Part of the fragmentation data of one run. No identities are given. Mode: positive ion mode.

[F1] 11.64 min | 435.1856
[{254.0798, 0.188}, {255.1135, 0.131}, {256.1054, 0.055}, {267.0921, 0.047}, {282.1115, 0.061}, {283.1213, 1.000}, {284.1239, 0.264}, {285.1311, 0.051}, {299.1161, 0.136}, {311.1518, 0.139}, {312.1586, 0.097}, {313.1733, 0.041}]

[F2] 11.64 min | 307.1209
[{105.0326, 0.386}, {118.0388, 0.393}, {118.9155, 0.151}, {123.1143, 0.231}, {133.0596, 0.140}, {134.8967, 0.310}, {138.0521, 0.145}, {146.0332, 0.243}, {161.0605, 0.622}, {168.9040, 0.186}, {180.9338, 0.148}, {188.9074, 0.198}, {189.0535, 0.350}, {202.0276, 0.289}, {202.9135, 0.370}, {217.0482, 1.000}, {229.0443, 0.212}, {244.8823, 0.318}]

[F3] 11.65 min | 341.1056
[{115.0459, 0.138}, {120.9497, 0.316}, {122.9404, 0.183}, {148.9172, 0.186}, {148.9658, 0.282}, {158.9552, 0.298}, {169.8735, 0.253}, {177.9467, 0.173}, {180.8630, 0.230}, {184.9237, 0.560}, {200.9284, 0.454}, {202.9077, 0.416}, {204.9129, 0.167}, {209.9255, 0.155}, {210.9253, 0.153}, {220.9240, 1.000}, {226.8631, 0.136}, {282.9046, 0.138}]

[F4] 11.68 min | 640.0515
[{116.8470, 0.429}, {116.9711, 0.146}, {136.0606, 1.000}, {137.0662, 0.105}, {148.0621, 0.068}, {197.1210, 0.083}, {266.8502, 0.076}, {397.1367, 0.107}, {405.3737, 0.067}, {426.0468, 0.043}, {428.0433, 0.127}, {475.5444, 0.050}, {531.0598, 0.048}, {605.1066, 0.061}]

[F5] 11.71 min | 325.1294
[{120.9489, 0.175}, {126.8826, 0.501}, {130.9561, 0.190}, {131.9450, 0.193}, {140.9529, 0.247}, {146.9232, 0.172}, {148.9695, 0.280}, {172.8524, 0.209}, {178.9585, 0.383}, {180.8803, 0.298}, {183.0232, 0.317}, {184.8974, 0.866}, {190.9239, 0.286}, {202.9106, 0.700}, {204.9235, 0.271}, {206.0180, 0.505}, {220.9192, 1.000}, {244.8714, 0.374}]

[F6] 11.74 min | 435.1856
[{240.0931, 0.067}, {254.0822, 0.186}, {255.1246, 0.196}, {256.1175, 0.042}, {282.1157, 0.047}, {283.1220, 1.000}, {284.1272, 0.208}, {285.1352, 0.048}, {299.1144, 0.175}, {311.1523, 0.111}, {312.1591, 0.126}, {331.0883, 0.042}]

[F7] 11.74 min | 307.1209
[{118.0468, 0.181}, {133.0643, 1.000}, {142.9531, 0.174}, {146.0360, 0.090}, {150.0952, 0.181}, {161.0611, 0.695}, {162.0191, 0.166}, {174.0298, 0.243}, {189.0526, 0.241}, {190.0529, 0.101}, {202.0210, 0.782}, {202.9082, 0.336}, {213.0528, 0.107}, {214.8568, 0.098}, {217.0534, 0.786}, {218.0574, 0.322}, {229.0556, 0.243}, {272.1082, 0.298}]

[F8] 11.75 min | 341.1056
[{129.0240, 0.057}, {140.9533, 0.053}, {164.9748, 0.271}, {172.0320, 0.040}, {177.1224, 0.298}, {180.9041, 0.124}, {195.1151, 0.089}, {202.9108, 1.000}, {203.9143, 0.146}, {204.9147, 0.122}, {218.9712, 0.041}, {219.9433, 0.055}, {220.9187, 0.544}, {228.9089, 0.052}, {252.9957, 0.040}]

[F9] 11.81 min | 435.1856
[{143.0625, 0.041}, {158.0656, 0.042}, {166.0946, 0.096}, {236.0778, 0.050}, {239.0884, 0.068}, {254.0881, 0.095}, {255.1260, 0.167}, {267.1001, 0.079}, {269.1543, 0.044}, {278.1200, 0.087}, {281.1047, 0.047}, {282.1114, 0.070}, {283.1222, 1.000}, {284.1277, 0.164}, {299.1165, 0.127}, {311.1526, 0.113}, {312.1553, 0.087}, {331.0938, 0.048}]

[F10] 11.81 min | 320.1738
[{110.9679, 0.403}, {112.0536, 0.190}, {123.0302, 0.191}, {136.9346, 0.129}, {140.9528, 0.891}, {142.9254, 0.867}, {145.0326, 0.560}, {160.9179, 0.411}, {168.9460, 0.121}, {180.0405, 0.336}, {182.9122, 0.490}, {184.9011, 0.242}, {200.9305, 0.384}, {202.0263, 0.116}, {202.9159, 1.000}, {218.8949, 0.154}, {221.9181, 0.112}, {242.8954, 0.514}]

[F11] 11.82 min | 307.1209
[{104.9474, 0.130}, {118.0355, 0.146}, {128.9431, 0.198}, {133.0686, 0.250}, {141.0129, 0.111}, {143.9192, 0.285}, {146.0390, 0.617}, {161.0596, 0.637}, {164.1078, 0.123}, {184.8931, 0.183}, {189.0543, 0.383}, {191.0646, 0.111}, {202.0286, 1.000}, {202.9084, 0.343}, {203.0410, 0.141}, {217.0513, 0.911}, {218.0476, 0.268}, {229.0464, 0.139}]

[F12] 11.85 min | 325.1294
[{112.9690, 0.349}, {115.0533, 0.378}, {128.9843, 0.360}, {134.8949, 0.304}, {139.9170, 0.291}, {140.9500, 0.483}, {160.9556, 0.315}, {168.8963, 0.460}, {174.8761, 0.339}, {175.8886, 0.303}, {180.9389, 0.361}, {184.8978, 0.253}, {185.9105, 0.551}, {202.9113, 1.000}, {210.8781, 0.361}, {214.8523, 0.332}, {220.9217, 0.582}, {282.9076, 0.425}]

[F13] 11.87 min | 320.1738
[{100.0514, 0.520}, {101.0502, 0.547}, {122.9507, 0.135}, {124.9879, 0.134}, {140.9119, 0.149}, {140.9588, 0.211}, {150.9019, 0.228}, {155.9704, 0.154}, {157.0347, 0.201}, {159.0228, 0.346}, {160.9456, 0.319}, {167.0801, 0.148}, {184.8981, 0.243}, {198.0708, 0.169}, {200.9185, 0.234}, {202.9104, 1.000}, {205.0470, 0.272}, {217.0512, 0.217}]

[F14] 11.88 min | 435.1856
[{142.9590, 0.173}, {170.0926, 0.200}, {185.0764, 0.192}, {186.0155, 0.168}, {213.0820, 0.151}, {254.0797, 0.305}, {255.1118, 0.133}, {269.1428, 0.127}, {283.1221, 1.000}, {284.1258, 0.521}, {295.8514, 0.194}, {299.1107, 0.265}, {312.1720, 0.198}, {314.8492, 0.186}, {327.1430, 0.233}, {329.8351, 0.129}, {331.0796, 0.127}, {332.0937, 0.178}]

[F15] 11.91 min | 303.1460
[{100.9356, 0.104}, {111.0369, 0.102}, {112.9793, 0.389}, {120.9579, 0.117}, {123.0439, 0.147}, {125.0133, 0.148}, {140.9170, 0.214}, {140.9487, 0.125}, {151.0365, 0.164}, {152.9555, 0.106}, {160.0506, 0.149}, {161.0591, 1.000}, {174.0403, 0.355}, {195.0749, 0.130}, {196.9700, 0.158}, {202.0262, 0.151}, {217.0540, 0.394}, {272.9164, 0.160}]

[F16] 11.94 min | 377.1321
[{136.0532, 0.286}, {166.0998, 0.135}, {185.0837, 0.187}, {225.0826, 0.156}, {228.1062, 0.125}, {239.0965, 0.143}, {240.1004, 0.273}, {241.0767, 0.193}, {254.0795, 0.141}, {255.1208, 0.742}, {256.1115, 0.139}, {257.1048, 0.135}, {268.1012, 0.121}, {283.1237, 0.405}, {284.1287, 1.000}, {285.1354, 0.234}, {312.1603, 0.479}, {313.1655, 0.146}]

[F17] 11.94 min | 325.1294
[{121.0120, 0.093}, {122.9490, 0.164}, {127.8708, 0.123}, {137.0721, 0.126}, {150.9663, 0.302}, {170.9358, 0.123}, {171.9262, 0.102}, {172.9174, 0.083}, {180.9346, 0.085}, {184.8997, 0.164}, {200.9268, 0.080}, {202.9093, 1.000}, {204.9031, 0.174}, {220.9201, 0.285}, {231.8680, 0.062}, {232.8688, 0.105}, {244.8725, 0.186}, {262.8017, 0.095}]

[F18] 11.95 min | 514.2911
[{100.0525, 1.000}, {100.0920, 0.110}, {110.0054, 0.157}, {117.0593, 0.266}, {199.1844, 0.117}, {216.0319, 0.664}, {258.8710, 0.381}, {281.0821, 0.153}, {287.2923, 0.164}, {301.7527, 0.103}, {310.8407, 0.250}, {318.8999, 0.227}, {318.9581, 0.660}, {347.0563, 0.134}, {352.7437, 0.183}, {364.9171, 0.110}, {374.7476, 0.133}, {402.1054, 0.111}]

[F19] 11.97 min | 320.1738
[{100.0458, 0.514}, {103.9556, 0.314}, {111.9674, 0.180}, {113.0628, 0.388}, {121.0693, 0.206}, {132.9226, 0.259}, {136.8832, 0.176}, {138.9375, 0.302}, {140.9542, 0.558}, {172.9363, 0.296}, {180.8796, 0.239}, {182.9216, 0.550}, {184.9041, 0.840}, {194.8669, 0.380}, {200.9304, 1.000}, {202.9075, 0.968}, {220.9181, 0.244}, {275.0764, 0.196}]

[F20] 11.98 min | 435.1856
[{136.0561, 0.417}, {146.9952, 0.396}, {160.0739, 0.718}, {183.0468, 0.217}, {204.9823, 0.372}, {227.8496, 0.364}, {242.8799, 0.260}, {254.0907, 0.365}, {262.8468, 0.324}, {269.8233, 0.302}, {278.1104, 0.316}, {282.1556, 0.264}, {283.1172, 1.000}, {284.1241, 0.761}, {299.1185, 0.272}, {300.8637, 0.240}, {312.1634, 0.367}, {340.8374, 0.319}]

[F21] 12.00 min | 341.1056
[{107.0338, 0.136}, {125.0939, 0.271}, {131.0446, 0.278}, {136.0565, 0.172}, {138.9735, 0.139}, {148.9642, 0.217}, {150.0169, 0.151}, {160.9124, 0.239}, {180.9353, 0.213}, {184.8968, 0.128}, {200.9189, 0.111}, {202.9075, 1.000}, {214.8828, 0.098}, {220.8751, 0.115}, {220.9169, 0.130}, {224.8842, 0.099}, {246.9165, 0.199}, {262.8787, 0.142}]

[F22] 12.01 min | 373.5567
[{102.0463, 0.503}, {108.0442, 0.433}, {120.0429, 0.359}, {135.0742, 0.271}, {136.0565, 1.000}, {166.0965, 0.267}, {168.0119, 0.311}, {168.9204, 0.260}, {176.0590, 0.246}, {206.9348, 0.306}, {223.0759, 0.386}, {226.0847, 0.353}, {244.8788, 0.506}, {255.1203, 0.351}, {283.1207, 0.759}, {284.1331, 0.781}, {312.1625, 0.949}, {314.0547, 0.304}]

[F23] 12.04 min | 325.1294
[{115.0557, 0.365}, {120.9574, 0.095}, {122.9565, 0.120}, {126.1260, 0.121}, {127.8743, 0.144}, {136.9182, 0.417}, {146.9371, 0.258}, {164.8963, 0.210}, {176.8873, 0.292}, {180.9320, 0.362}, {184.9012, 0.355}, {186.9097, 0.106}, {196.9559, 0.172}, {202.9112, 1.000}, {217.9207, 0.111}, {220.9154, 0.524}, {221.1763, 0.152}, {262.8890, 0.336}]

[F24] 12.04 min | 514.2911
[{100.0502, 0.404}, {117.0504, 0.273}, {136.0808, 0.386}, {159.1073, 1.000}, {211.1227, 0.308}, {257.8628, 0.162}, {263.9201, 0.165}, {280.8326, 0.728}, {289.8683, 0.180}, {294.7902, 0.297}, {308.7850, 0.220}, {332.0759, 0.192}, {337.8790, 0.344}, {343.0679, 0.172}, {349.8204, 0.417}, {352.9882, 0.235}, {364.9303, 0.207}, {365.0757, 0.346}]

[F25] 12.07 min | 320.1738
[{100.0499, 0.209}, {118.9948, 0.312}, {120.9571, 0.216}, {122.9757, 0.504}, {132.9151, 0.137}, {145.0080, 0.331}, {146.9363, 0.354}, {147.0377, 0.250}, {162.9097, 0.215}, {168.9375, 0.124}, {174.0314, 0.126}, {182.9246, 0.125}, {186.9128, 0.452}, {194.9198, 0.310}, {202.0247, 0.356}, {202.9072, 1.000}, {221.9509, 0.194}, {316.9558, 0.133}]

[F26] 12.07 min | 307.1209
[{104.0586, 0.107}, {118.0420, 0.147}, {121.9329, 0.098}, {132.0492, 0.120}, {133.0642, 0.260}, {134.0011, 0.140}, {144.9415, 0.118}, {146.0373, 0.230}, {147.0063, 0.103}, {161.0600, 0.364}, {162.0625, 0.107}, {174.0309, 0.192}, {184.8949, 0.152}, {189.0561, 0.105}, {202.0312, 0.480}, {202.9152, 0.196}, {217.0528, 1.000}, {218.0548, 0.095}]

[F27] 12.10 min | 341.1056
[{115.0811, 0.249}, {117.0074, 0.448}, {133.1016, 0.244}, {134.0532, 0.424}, {142.9445, 0.265}, {150.9163, 0.364}, {181.0425, 0.125}, {184.9089, 0.183}, {202.9088, 1.000}, {204.9270, 0.328}, {220.8705, 0.197}, {220.9230, 0.307}, {223.7582, 0.222}, {226.8750, 0.819}, {240.9152, 0.125}, {244.9114, 0.176}, {246.8640, 0.113}, {261.7558, 0.117}]

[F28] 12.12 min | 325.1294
[{102.0262, 0.093}, {103.0031, 0.067}, {122.9376, 0.172}, {124.9719, 0.066}, {132.9638, 0.101}, {136.9309, 0.116}, {164.0201, 0.111}, {184.8970, 0.161}, {196.9667, 0.117}, {200.9417, 0.110}, {202.9119, 1.000}, {214.8570, 0.131}, {218.8644, 0.088}, {220.9269, 0.398}, {235.1085, 0.115}, {244.8743, 0.214}, {270.0916, 0.113}, {275.9641, 0.064}]

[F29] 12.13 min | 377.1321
[{136.0536, 0.376}, {166.0985, 0.443}, {182.0233, 0.213}, {198.1076, 0.187}, {198.8837, 0.182}, {198.9451, 0.172}, {214.0905, 0.575}, {214.8535, 0.182}, {227.0901, 0.202}, {228.0816, 0.277}, {255.1168, 0.326}, {256.0979, 0.490}, {283.1208, 0.258}, {284.1262, 1.000}, {285.1417, 0.184}, {312.1570, 0.314}, {331.0974, 0.455}, {332.0845, 0.185}]

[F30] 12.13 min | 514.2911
[{100.0447, 1.000}, {112.9166, 0.088}, {117.0525, 0.777}, {218.9694, 0.270}, {228.0498, 0.097}, {240.0773, 0.155}, {243.7501, 0.044}, {260.9272, 0.084}, {297.8224, 0.416}, {330.7813, 0.178}, {337.8940, 0.542}, {352.9073, 0.094}, {357.0053, 0.115}, {372.8282, 0.079}, {378.2039, 0.055}, {410.7935, 0.124}, {441.3921, 0.044}, {472.1440, 0.049}]

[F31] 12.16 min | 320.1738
[{100.0473, 1.000}, {101.0476, 0.688}, {107.0410, 0.205}, {108.9699, 0.223}, {110.0661, 0.451}, {117.0138, 0.550}, {132.9223, 0.356}, {141.0717, 0.223}, {146.0352, 0.170}, {153.9674, 0.171}, {164.8338, 0.175}, {171.0682, 0.197}, {172.9283, 0.531}, {184.8941, 0.355}, {193.0505, 0.218}, {202.9035, 0.629}, {232.8054, 0.350}, {276.8441, 0.194}]

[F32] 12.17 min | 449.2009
[{136.0596, 0.113}, {166.0980, 0.231}, {169.8962, 0.143}, {237.0824, 0.179}, {238.7923, 0.114}, {254.0880, 0.254}, {255.1280, 0.089}, {269.1393, 0.166}, {282.1106, 0.120}, {283.1213, 1.000}, {284.1215, 0.289}, {286.7840, 0.147}, {299.1132, 0.324}, {302.8890, 0.129}, {312.1547, 0.181}, {332.0982, 0.100}, {342.1195, 0.216}, {361.1434, 0.096}]

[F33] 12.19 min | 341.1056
[{101.0760, 0.259}, {114.9574, 0.709}, {120.9530, 0.230}, {128.9689, 0.198}, {136.9335, 0.306}, {137.0650, 0.114}, {137.9915, 0.114}, {184.9764, 0.394}, {185.9159, 0.204}, {198.9501, 0.198}, {202.9099, 1.000}, {209.9355, 0.151}, {211.8977, 0.456}, {220.8599, 0.346}, {220.9176, 0.265}, {248.8951, 0.175}, {262.8918, 0.340}, {282.0806, 0.096}]

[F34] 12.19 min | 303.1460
[{100.9267, 0.636}, {101.9495, 0.900}, {102.9461, 0.412}, {108.0400, 0.785}, {109.9603, 0.597}, {112.9630, 0.775}, {140.9082, 0.864}, {156.8891, 0.902}, {157.8661, 0.479}, {160.9712, 0.533}, {161.9060, 0.383}, {171.8694, 0.482}, {181.9714, 0.933}, {184.9044, 0.450}, {195.9388, 0.476}, {229.0506, 1.000}, {279.0739, 0.533}, {286.9002, 0.708}]

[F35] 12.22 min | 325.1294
[{105.9523, 0.265}, {140.9540, 0.132}, {144.9323, 0.162}, {152.9034, 0.142}, {160.8737, 0.165}, {168.9997, 0.359}, {178.9470, 0.114}, {184.8967, 0.169}, {186.9134, 0.186}, {202.9121, 1.000}, {204.9138, 0.358}, {210.8197, 0.097}, {210.8711, 0.196}, {220.9224, 0.142}, {244.8650, 0.281}, {251.0864, 0.151}, {262.8836, 0.114}, {299.1171, 0.213}]

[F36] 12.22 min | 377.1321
[{136.0518, 0.560}, {166.0963, 0.173}, {182.8905, 0.181}, {186.9468, 0.195}, {214.0755, 0.194}, {214.8752, 0.225}, {227.0913, 0.380}, {242.0932, 0.205}, {251.0920, 0.165}, {256.8410, 0.243}, {257.1097, 0.343}, {269.0973, 0.244}, {283.1161, 0.223}, {284.1264, 1.000}, {286.1334, 0.133}, {311.1537, 0.155}, {329.1558, 0.207}, {331.0847, 0.655}]

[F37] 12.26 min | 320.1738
[{100.0482, 0.756}, {105.9588, 0.396}, {112.9702, 0.234}, {116.9417, 0.390}, {120.9215, 0.575}, {122.9383, 0.202}, {160.9099, 0.347}, {161.0600, 0.313}, {164.9657, 0.671}, {172.0463, 0.361}, {176.9136, 0.202}, {188.9224, 0.276}, {200.1373, 0.270}, {200.8884, 0.515}, {202.9133, 1.000}, {205.0565, 0.161}, {237.9928, 0.233}, {262.8786, 0.262}]

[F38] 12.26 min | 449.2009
[{166.0957, 0.053}, {239.0869, 0.043}, {253.0648, 0.057}, {254.0790, 0.089}, {255.1119, 0.092}, {256.1176, 0.057}, {282.1173, 0.044}, {283.1201, 1.000}, {284.1245, 0.416}, {285.1327, 0.165}, {293.1389, 0.069}, {299.1144, 0.245}, {311.1500, 0.197}, {312.1609, 0.245}, {313.1630, 0.052}, {331.0852, 0.095}, {332.0950, 0.069}, {361.1368, 0.074}]

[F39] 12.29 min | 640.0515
[{124.0743, 0.144}, {136.0626, 1.000}, {270.8636, 0.186}, {332.0884, 0.072}, {428.0503, 0.184}, {440.8098, 0.054}, {444.8784, 0.079}, {449.1273, 0.072}, {452.8003, 0.083}, {453.1359, 0.045}, {472.9488, 0.109}]

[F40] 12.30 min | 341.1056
[{100.9903, 0.181}, {127.9669, 0.195}, {128.9625, 0.230}, {136.9279, 0.164}, {155.0805, 0.104}, {163.9135, 0.113}, {166.0972, 0.308}, {170.9342, 0.135}, {174.9808, 0.283}, {176.9549, 0.160}, {182.9674, 0.111}, {184.9037, 0.231}, {190.9209, 0.130}, {202.9078, 1.000}, {220.9179, 0.588}, {224.8627, 0.300}, {246.9322, 0.090}, {312.7613, 0.145}]

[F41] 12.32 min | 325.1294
[{101.0595, 0.105}, {103.0002, 0.276}, {110.0664, 0.104}, {139.9157, 0.125}, {154.8967, 0.153}, {162.8970, 0.099}, {176.0390, 0.100}, {180.9308, 0.287}, {184.8930, 0.276}, {202.9118, 1.000}, {210.8948, 0.327}, {214.8725, 0.094}, {215.8914, 0.181}, {218.8538, 0.113}, {219.8579, 0.137}, {220.9186, 0.787}, {244.8732, 0.161}, {244.9886, 0.163}]

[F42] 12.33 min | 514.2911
[{100.0425, 0.927}, {121.0578, 0.598}, {135.9792, 0.171}, {165.0473, 0.646}, {208.1557, 0.150}, {252.0550, 0.163}, {270.8611, 0.319}, {306.1048, 0.293}, {307.1027, 0.544}, {308.8370, 0.517}, {315.6927, 0.168}, {324.1084, 0.194}, {338.7229, 0.363}, {347.0799, 0.551}, {349.1437, 0.137}, {358.0659, 1.000}, {391.1622, 0.160}, {480.8502, 0.169}]

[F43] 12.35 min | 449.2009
[{254.0821, 0.095}, {255.1272, 0.177}, {256.1230, 0.050}, {282.1158, 0.042}, {283.1215, 1.000}, {284.1249, 0.273}, {285.1339, 0.062}, {299.1185, 0.118}, {311.1499, 0.146}, {312.1578, 0.171}, {313.1649, 0.050}, {331.0888, 0.043}]

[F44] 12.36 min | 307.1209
[{103.0521, 0.148}, {118.0424, 0.171}, {130.9800, 0.092}, {131.0103, 0.118}, {133.0665, 0.541}, {136.9333, 0.138}, {146.0387, 0.621}, {147.0471, 0.137}, {158.0353, 0.150}, {161.0600, 0.819}, {162.0608, 0.153}, {189.0548, 0.467}, {202.0242, 0.690}, {214.0274, 0.115}, {217.0506, 1.000}, {218.0522, 0.147}, {229.0464, 0.279}, {234.9382, 0.109}]

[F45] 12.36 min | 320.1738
[{100.0478, 0.286}, {100.9187, 0.193}, {101.0661, 0.207}, {112.1087, 0.075}, {115.9805, 0.214}, {117.0086, 0.350}, {130.9349, 0.150}, {156.9574, 0.230}, {159.0280, 0.086}, {161.0522, 0.268}, {170.9280, 0.159}, {177.0536, 0.257}, {184.8950, 0.088}, {200.9160, 0.508}, {202.9130, 1.000}, {242.9008, 0.207}, {255.8296, 0.408}, {285.1460, 0.097}]

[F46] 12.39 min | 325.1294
[{119.0503, 0.304}, {119.0850, 0.051}, {123.9285, 0.091}, {131.9889, 0.091}, {159.0370, 0.061}, {166.9537, 0.146}, {175.8978, 0.098}, {181.9350, 0.073}, {182.9018, 0.112}, {183.9037, 0.099}, {184.9007, 0.257}, {202.9100, 1.000}, {209.9702, 0.073}, {215.8632, 0.071}, {218.9278, 0.061}, {220.9097, 0.259}, {224.8548, 0.149}, {264.8704, 0.066}]

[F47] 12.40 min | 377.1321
[{172.1005, 0.194}, {199.1222, 0.245}, {200.0767, 0.388}, {202.9094, 0.230}, {214.0473, 0.179}, {216.9207, 0.194}, {227.1018, 0.401}, {241.0697, 0.229}, {255.1130, 0.202}, {255.7699, 0.365}, {256.0950, 0.231}, {260.9070, 0.293}, {269.1053, 0.212}, {274.8334, 0.233}, {283.1193, 0.761}, {284.1392, 1.000}, {285.1299, 0.374}, {312.1671, 0.514}]

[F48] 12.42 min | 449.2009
[{166.0987, 0.113}, {254.0816, 0.157}, {255.1225, 0.136}, {256.1037, 0.098}, {269.1425, 0.043}, {282.1141, 0.070}, {283.1205, 1.000}, {284.1255, 0.288}, {285.1379, 0.049}, {296.1284, 0.046}, {299.1178, 0.147}, {300.1179, 0.052}, {311.1532, 0.210}, {312.1628, 0.185}, {313.1628, 0.047}, {331.0869, 0.089}, {392.1449, 0.047}]

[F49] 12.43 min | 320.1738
[{100.0458, 1.000}, {103.0027, 0.406}, {106.9897, 0.570}, {109.0941, 0.244}, {110.9574, 0.207}, {140.9083, 0.758}, {141.9663, 0.336}, {142.9665, 0.226}, {145.0352, 0.270}, {159.9180, 0.416}, {160.9668, 0.373}, {183.1207, 0.331}, {184.9004, 0.185}, {196.9682, 0.290}, {199.9295, 0.377}, {202.9070, 0.970}, {220.9266, 0.576}, {244.8902, 0.274}]

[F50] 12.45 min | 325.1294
[{100.9740, 0.046}, {136.0654, 0.047}, {140.9516, 0.068}, {162.9682, 0.111}, {172.8575, 0.053}, {184.8930, 0.072}, {186.9151, 0.075}, {192.9338, 0.081}, {194.0778, 0.163}, {198.0729, 0.179}, {202.9118, 1.000}, {209.1069, 0.050}, {222.9048, 0.051}]

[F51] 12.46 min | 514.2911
[{100.0457, 0.206}, {117.0514, 0.649}, {117.0815, 0.179}, {157.0714, 0.638}, {167.1074, 0.486}, {170.9075, 0.229}, {239.1285, 0.646}, {244.9800, 0.527}, {254.1565, 0.213}, {303.8429, 0.179}, {332.9056, 0.202}, {334.1180, 0.170}, {350.0587, 0.200}, {354.7781, 0.159}, {361.1169, 1.000}, {376.0793, 0.210}, {507.7635, 0.314}, {507.8343, 0.180}]

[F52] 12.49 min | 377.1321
[{113.0178, 0.427}, {136.0453, 1.000}, {136.9339, 0.488}, {147.0659, 0.490}, {160.1119, 0.392}, {166.0959, 0.456}, {166.9311, 0.372}, {174.9606, 0.305}, {187.0166, 0.347}, {201.0899, 0.608}, {214.0664, 0.377}, {227.1014, 0.324}, {256.8228, 0.540}, {258.8922, 0.315}, {283.1308, 0.333}, {285.1310, 0.919}, {292.8491, 0.558}, {324.8483, 0.301}]

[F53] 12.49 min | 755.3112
[{137.0375, 0.128}, {271.1094, 0.116}, {311.1443, 0.184}, {361.7336, 0.078}, {377.1374, 0.132}, {394.6951, 0.072}, {406.1717, 0.095}, {419.1523, 0.054}, {449.1988, 1.000}, {449.5358, 0.040}, {449.7925, 0.046}, {450.1973, 0.397}, {451.2029, 0.123}, {594.7139, 0.119}, {721.0894, 0.056}, {730.0373, 0.056}]

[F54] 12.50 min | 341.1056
[{105.0670, 0.091}, {111.0459, 0.136}, {115.9498, 0.047}, {124.9966, 0.098}, {137.0572, 0.120}, {143.0833, 0.106}, {159.8975, 0.052}, {195.9377, 0.075}, {198.9095, 0.040}, {201.1311, 0.076}, {202.9072, 1.000}, {204.9090, 0.044}, {212.8595, 0.080}, {220.9193, 0.092}, {235.0353, 0.068}, {235.1445, 0.050}, {235.8266, 0.051}, {251.9887, 0.062}]

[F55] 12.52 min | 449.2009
[{220.9187, 0.066}, {253.0668, 0.077}, {254.0858, 0.227}, {255.1207, 0.177}, {256.0996, 0.106}, {268.0988, 0.104}, {268.1329, 0.077}, {282.1106, 0.211}, {283.1222, 1.000}, {284.1248, 0.533}, {285.1352, 0.088}, {296.1300, 0.078}, {299.1167, 0.204}, {311.1517, 0.241}, {312.1629, 0.232}, {313.1649, 0.072}, {331.0919, 0.213}, {361.1400, 0.066}]

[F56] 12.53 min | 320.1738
[{100.0494, 1.000}, {101.0480, 0.114}, {103.0035, 0.088}, {108.9628, 0.229}, {109.0675, 0.132}, {111.9717, 0.095}, {122.9550, 0.151}, {130.9803, 0.155}, {132.9650, 0.187}, {140.9084, 0.145}, {142.9467, 0.324}, {156.9176, 0.093}, {177.0573, 0.158}, {180.0258, 0.170}, {180.9182, 0.145}, {190.9352, 0.146}, {202.8986, 0.254}, {287.0827, 0.112}]

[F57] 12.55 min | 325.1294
[{112.9922, 0.538}, {121.0506, 0.246}, {123.0548, 0.371}, {152.9845, 0.368}, {162.9267, 0.250}, {181.9373, 0.602}, {184.9031, 0.947}, {193.9069, 0.291}, {201.1044, 0.296}, {202.9095, 1.000}, {203.9078, 0.245}, {213.0451, 0.150}, {220.8023, 0.172}, {220.8736, 0.639}, {220.9204, 0.618}, {221.0088, 0.168}, {262.8874, 0.408}, {264.8991, 0.170}]

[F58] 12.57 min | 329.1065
[{108.9637, 0.756}, {120.0280, 0.551}, {121.9257, 0.451}, {124.0324, 0.396}, {128.8652, 0.854}, {128.9461, 1.000}, {130.8797, 0.401}, {138.9632, 0.404}, {155.9342, 0.416}, {156.9606, 0.472}, {172.9371, 0.338}, {175.9160, 0.308}, {182.9108, 0.458}, {182.9680, 0.303}, {207.0645, 0.409}, {224.8831, 0.548}, {273.8345, 0.315}, {280.8805, 0.388}]

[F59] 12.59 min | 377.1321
[{136.0505, 0.521}, {136.9307, 0.277}, {167.0954, 0.744}, {174.8842, 0.656}, {182.9040, 0.772}, {188.9206, 0.617}, {213.1513, 0.539}, {214.9324, 0.505}, {220.9209, 0.578}, {240.8761, 0.443}, {242.1205, 0.354}, {255.0900, 1.000}, {256.1027, 0.698}, {257.1343, 0.387}, {264.8557, 0.487}, {279.8962, 0.310}, {283.1098, 0.472}, {284.1314, 0.638}]

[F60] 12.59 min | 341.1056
[{100.9364, 0.085}, {103.0838, 0.120}, {105.0323, 0.126}, {110.9838, 0.166}, {123.0400, 0.235}, {133.0972, 0.166}, {150.9153, 0.142}, {154.0809, 0.393}, {156.9894, 0.137}, {164.8829, 0.879}, {170.9396, 0.191}, {184.8980, 0.204}, {189.9360, 0.119}, {190.9327, 0.313}, {202.0008, 0.147}, {202.9101, 1.000}, {211.9169, 0.245}, {220.9144, 0.448}]

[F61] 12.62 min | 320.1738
[{100.0477, 1.000}, {124.9442, 0.044}, {125.0537, 0.099}, {136.0572, 0.066}, {138.9605, 0.086}, {146.0462, 0.096}, {147.9035, 0.080}, {149.0835, 0.167}, {150.9129, 0.156}, {159.8975, 0.227}, {170.9127, 0.308}, {180.0726, 0.070}, {183.9098, 0.171}, {184.9059, 0.157}, {202.8922, 0.227}, {220.9211, 0.076}, {222.0333, 0.081}, {273.1621, 0.068}]

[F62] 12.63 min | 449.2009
[{109.0260, 0.091}, {109.0940, 0.092}, {138.9715, 0.136}, {150.0558, 0.086}, {166.1137, 0.203}, {195.1174, 0.138}, {210.0184, 0.119}, {254.0799, 0.101}, {255.0892, 0.135}, {256.0976, 0.101}, {269.1361, 0.101}, {283.1192, 1.000}, {284.1260, 0.527}, {284.7009, 0.078}, {299.1047, 0.085}, {312.1616, 0.138}, {331.0887, 0.107}, {404.8076, 0.157}]

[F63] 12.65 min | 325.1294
[{107.0578, 0.087}, {116.9930, 0.163}, {118.8838, 0.108}, {118.9200, 0.161}, {128.9630, 0.108}, {142.9419, 0.081}, {144.9437, 0.164}, {148.9112, 0.108}, {165.9032, 0.112}, {171.0612, 0.151}, {188.9261, 0.156}, {202.9064, 1.000}, {206.8605, 0.235}, {209.9489, 0.102}, {214.8521, 0.079}, {220.9201, 0.318}, {292.8552, 0.098}, {302.8523, 0.073}]

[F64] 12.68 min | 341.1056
[{108.9653, 0.204}, {110.9555, 0.194}, {113.0583, 0.376}, {127.0306, 0.127}, {129.0152, 0.202}, {144.9458, 0.061}, {150.9547, 0.160}, {152.9809, 0.115}, {154.9691, 0.202}, {160.9414, 0.157}, {164.0691, 0.065}, {181.9207, 0.135}, {202.9110, 1.000}, {203.1820, 0.097}, {206.9118, 0.284}, {220.9142, 0.095}, {228.0056, 0.099}, {242.8757, 0.164}]

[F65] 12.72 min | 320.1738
[{100.0473, 1.000}, {101.0578, 0.080}, {114.9931, 0.277}, {120.9523, 0.065}, {122.9460, 0.163}, {132.8963, 0.100}, {161.0566, 0.135}, {165.9611, 0.080}, {172.9286, 0.175}, {182.9014, 0.147}, {184.9055, 0.150}, {186.9127, 0.069}, {188.1340, 0.067}, {196.9660, 0.066}, {200.9201, 0.202}, {200.9563, 0.170}, {202.9143, 0.775}, {256.8194, 0.063}]

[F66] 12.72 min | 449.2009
[{136.0619, 0.262}, {186.8824, 0.167}, {213.0374, 0.261}, {226.0733, 0.217}, {231.0757, 0.174}, {253.8914, 0.318}, {254.0827, 0.400}, {255.1172, 0.943}, {283.1149, 1.000}, {284.9034, 0.331}, {285.1281, 0.318}, {288.0760, 0.183}, {296.8242, 0.258}, {311.1098, 0.384}, {311.1447, 0.272}, {346.8899, 0.191}, {360.9881, 0.245}, {364.1068, 0.641}]

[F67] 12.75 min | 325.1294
[{107.0918, 0.135}, {112.9684, 0.557}, {121.8873, 0.237}, {126.8776, 0.125}, {128.8717, 0.226}, {134.0784, 0.128}, {134.9564, 0.267}, {144.9112, 0.303}, {150.9597, 0.182}, {154.9473, 0.140}, {160.9560, 0.238}, {171.9436, 0.344}, {177.1253, 0.198}, {184.8940, 0.382}, {202.9091, 1.000}, {214.8719, 0.100}, {220.9212, 0.669}, {224.9098, 0.154}]

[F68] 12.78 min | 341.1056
[{127.0375, 0.270}, {143.0143, 0.375}, {173.0023, 0.126}, {176.9539, 0.137}, {177.0928, 0.167}, {177.9179, 0.106}, {182.9631, 0.327}, {184.8974, 0.192}, {194.9043, 0.236}, {200.9223, 0.251}, {201.9307, 0.172}, {202.9124, 1.000}, {203.0341, 0.201}, {220.9127, 0.235}, {222.9166, 0.217}, {228.9164, 0.261}, {251.0099, 0.301}, {251.0535, 0.103}]

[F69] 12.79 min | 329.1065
[{112.8849, 0.304}, {113.0269, 0.864}, {131.9263, 0.169}, {150.9107, 0.524}, {152.9602, 0.220}, {153.0462, 0.729}, {162.9002, 0.513}, {174.9730, 0.150}, {180.9505, 0.246}, {198.9344, 0.605}, {202.8984, 0.218}, {207.0266, 0.433}, {208.9122, 0.193}, {211.9327, 0.163}, {212.8636, 1.000}, {215.7867, 0.334}, {250.0140, 0.403}, {316.8083, 0.321}]

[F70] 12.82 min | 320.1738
[{100.0474, 1.000}, {102.9949, 0.117}, {105.0239, 0.154}, {110.0168, 0.188}, {118.9165, 0.092}, {125.0669, 0.098}, {137.9575, 0.143}, {144.9309, 0.165}, {147.8954, 0.073}, {162.8958, 0.139}, {168.9025, 0.144}, {177.0470, 0.143}, {184.8920, 0.140}, {202.9117, 0.641}, {203.0333, 0.165}, {205.0385, 0.293}, {216.9186, 0.129}, {302.8552, 0.114}]

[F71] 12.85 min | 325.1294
[{102.9972, 0.162}, {108.0449, 0.265}, {117.9332, 0.271}, {126.9780, 0.133}, {138.9784, 0.211}, {140.9464, 0.366}, {171.8675, 0.179}, {184.8939, 0.134}, {193.8728, 0.165}, {196.9668, 0.266}, {200.9178, 0.147}, {202.9051, 1.000}, {207.9404, 0.142}, {220.9191, 0.490}, {221.8728, 0.221}, {244.8759, 0.362}, {262.8854, 0.422}, {264.9812, 0.240}]

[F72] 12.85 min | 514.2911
[{100.0528, 0.300}, {124.0447, 0.248}, {183.1286, 0.146}, {199.1843, 0.110}, {201.1062, 0.203}, {279.1247, 1.000}, {283.0565, 0.102}, {292.9787, 0.248}, {298.9392, 0.150}, {306.8143, 0.481}, {314.9124, 0.278}, {336.7943, 0.142}, {345.8137, 0.432}, {356.8497, 0.182}, {375.8361, 0.209}, {391.1056, 0.265}, {423.9008, 0.282}, {465.9208, 0.102}]

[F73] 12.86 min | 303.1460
[{103.0500, 0.151}, {105.0698, 0.202}, {109.9628, 0.164}, {111.9587, 0.149}, {129.0145, 0.178}, {131.0517, 0.225}, {133.0649, 0.729}, {133.9970, 0.167}, {147.0450, 0.262}, {161.0589, 0.565}, {164.8762, 0.265}, {174.0342, 0.209}, {175.9706, 0.175}, {182.9200, 0.333}, {189.0580, 0.701}, {202.0233, 0.351}, {216.0359, 0.163}, {217.0514, 1.000}]

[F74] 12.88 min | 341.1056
[{139.0331, 0.126}, {161.0229, 0.126}, {178.9522, 0.045}, {182.9106, 0.143}, {184.9085, 0.155}, {186.9106, 0.235}, {190.8760, 0.166}, {198.9503, 0.103}, {202.9085, 1.000}, {209.0714, 0.051}, {222.8723, 0.156}, {222.9124, 0.055}, {268.8300, 0.049}, {333.7398, 0.051}]

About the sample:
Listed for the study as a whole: Human, Rat, Mouse, Monkey
MS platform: 6530 QTOF/MS
Material: liver microsomes
Time: 4 h
Dataset: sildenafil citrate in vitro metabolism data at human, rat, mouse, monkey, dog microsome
